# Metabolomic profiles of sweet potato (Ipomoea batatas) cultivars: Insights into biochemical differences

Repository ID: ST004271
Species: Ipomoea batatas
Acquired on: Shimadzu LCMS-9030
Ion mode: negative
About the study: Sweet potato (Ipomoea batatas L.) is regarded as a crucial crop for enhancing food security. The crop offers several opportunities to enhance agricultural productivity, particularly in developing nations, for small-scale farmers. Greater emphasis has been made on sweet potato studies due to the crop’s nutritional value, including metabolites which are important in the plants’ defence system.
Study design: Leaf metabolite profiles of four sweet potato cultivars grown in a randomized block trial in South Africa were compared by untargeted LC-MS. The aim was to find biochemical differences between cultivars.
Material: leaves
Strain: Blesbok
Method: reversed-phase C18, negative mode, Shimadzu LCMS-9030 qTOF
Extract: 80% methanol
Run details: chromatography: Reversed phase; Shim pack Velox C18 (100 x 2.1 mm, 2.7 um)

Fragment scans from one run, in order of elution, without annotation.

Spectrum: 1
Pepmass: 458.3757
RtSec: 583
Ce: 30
Mz: [296.254, 332.267, 385.316, 386.317, 458.374]
rel: [9, 13, 26, 100, 50]

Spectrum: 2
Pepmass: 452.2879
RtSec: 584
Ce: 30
Mz: [284.269]
rel: [100]

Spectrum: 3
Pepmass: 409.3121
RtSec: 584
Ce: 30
Mz: [409.310]
rel: [100]

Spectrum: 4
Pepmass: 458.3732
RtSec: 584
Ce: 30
Mz: [314.259, 386.320, 458.378]
rel: [23, 100, 48]

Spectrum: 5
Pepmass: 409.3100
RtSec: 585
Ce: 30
Mz: [110.218, 409.312]
rel: [6, 100]

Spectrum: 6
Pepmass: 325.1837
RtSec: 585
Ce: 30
Mz: [183.012, 325.184]
rel: [100, 36]

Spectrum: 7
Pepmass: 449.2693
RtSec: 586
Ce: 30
Mz: [281.248]
rel: [100]

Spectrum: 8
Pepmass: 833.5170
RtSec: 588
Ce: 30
Mz: [833.517]
rel: [100]

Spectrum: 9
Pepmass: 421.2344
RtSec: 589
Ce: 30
Mz: [185.022]
rel: [100]

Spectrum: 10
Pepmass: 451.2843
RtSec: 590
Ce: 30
Mz: [283.264]
rel: [100]

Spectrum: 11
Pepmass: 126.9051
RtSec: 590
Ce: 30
Mz: [126.905]
rel: [100]

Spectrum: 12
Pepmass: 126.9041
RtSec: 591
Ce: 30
Mz: [126.905]
rel: [100]

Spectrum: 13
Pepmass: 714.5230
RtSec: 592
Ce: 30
Mz: [279.234, 280.238, 284.266]
rel: [68, 100, 59]

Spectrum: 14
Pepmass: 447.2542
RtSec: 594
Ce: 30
Mz: [279.233]
rel: [100]

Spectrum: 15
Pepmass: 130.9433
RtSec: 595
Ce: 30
Mz: [100.933]
rel: [100]

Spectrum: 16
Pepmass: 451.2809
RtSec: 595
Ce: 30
Mz: [283.264]
rel: [100]

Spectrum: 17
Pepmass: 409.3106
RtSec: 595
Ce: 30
Mz: [409.312]
rel: [100]

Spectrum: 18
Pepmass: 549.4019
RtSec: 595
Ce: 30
Mz: [180.631]
rel: [100]

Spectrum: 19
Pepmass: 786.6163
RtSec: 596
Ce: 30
Mz: [189.556, 382.334]
rel: [49, 100]

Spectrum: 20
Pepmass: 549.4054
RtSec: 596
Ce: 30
Mz: [210.275]
rel: [100]

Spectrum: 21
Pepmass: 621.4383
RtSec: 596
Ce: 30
Mz: [223.047]
rel: [100]

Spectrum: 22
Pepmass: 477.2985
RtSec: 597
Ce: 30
Mz: [107.795, 309.281]
rel: [2, 100]

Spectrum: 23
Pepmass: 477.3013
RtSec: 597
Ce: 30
Mz: [309.281]
rel: [100]

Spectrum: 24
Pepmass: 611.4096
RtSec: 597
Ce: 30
Mz: [118.889]
rel: [100]

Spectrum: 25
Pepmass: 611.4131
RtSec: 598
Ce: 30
Mz: [236.257]
rel: [100]

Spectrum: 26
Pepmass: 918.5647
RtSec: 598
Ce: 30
Mz: [100.933, 130.944]
rel: [44, 100]

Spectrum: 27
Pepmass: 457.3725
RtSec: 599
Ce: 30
Mz: [295.249, 313.258, 367.305, 385.315, 457.370]
rel: [9, 14, 8, 100, 40]

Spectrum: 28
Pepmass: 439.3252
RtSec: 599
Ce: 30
Mz: [145.029, 439.321]
rel: [57, 100]

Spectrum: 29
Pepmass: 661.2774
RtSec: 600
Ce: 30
Mz: [152.995, 171.007, 199.133, 255.233]
rel: [70, 100, 78, 55]

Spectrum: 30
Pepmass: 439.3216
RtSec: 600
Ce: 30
Mz: [145.029, 439.324]
rel: [30, 100]

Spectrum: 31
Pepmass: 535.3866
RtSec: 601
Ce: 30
Mz: [203.833]
rel: [100]

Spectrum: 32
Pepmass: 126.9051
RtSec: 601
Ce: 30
Mz: [126.904]
rel: [100]

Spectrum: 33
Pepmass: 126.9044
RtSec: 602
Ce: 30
Mz: [126.905]
rel: [100]

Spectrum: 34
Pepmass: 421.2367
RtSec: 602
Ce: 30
Mz: [185.022]
rel: [100]

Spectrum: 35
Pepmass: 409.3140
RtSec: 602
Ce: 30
Mz: [409.313]
rel: [100]

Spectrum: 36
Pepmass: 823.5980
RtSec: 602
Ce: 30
Mz: [787.614, 823.591]
rel: [100, 46]

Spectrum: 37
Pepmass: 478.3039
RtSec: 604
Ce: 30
Mz: [309.282, 310.282]
rel: [23, 100]

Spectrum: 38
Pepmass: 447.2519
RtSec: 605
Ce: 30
Mz: [279.233]
rel: [100]

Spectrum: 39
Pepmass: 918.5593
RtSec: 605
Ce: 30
Mz: [100.934, 130.944]
rel: [16, 100]

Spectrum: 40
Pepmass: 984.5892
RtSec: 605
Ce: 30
Mz: [278.223, 397.133, 399.140]
rel: [100, 80, 49]
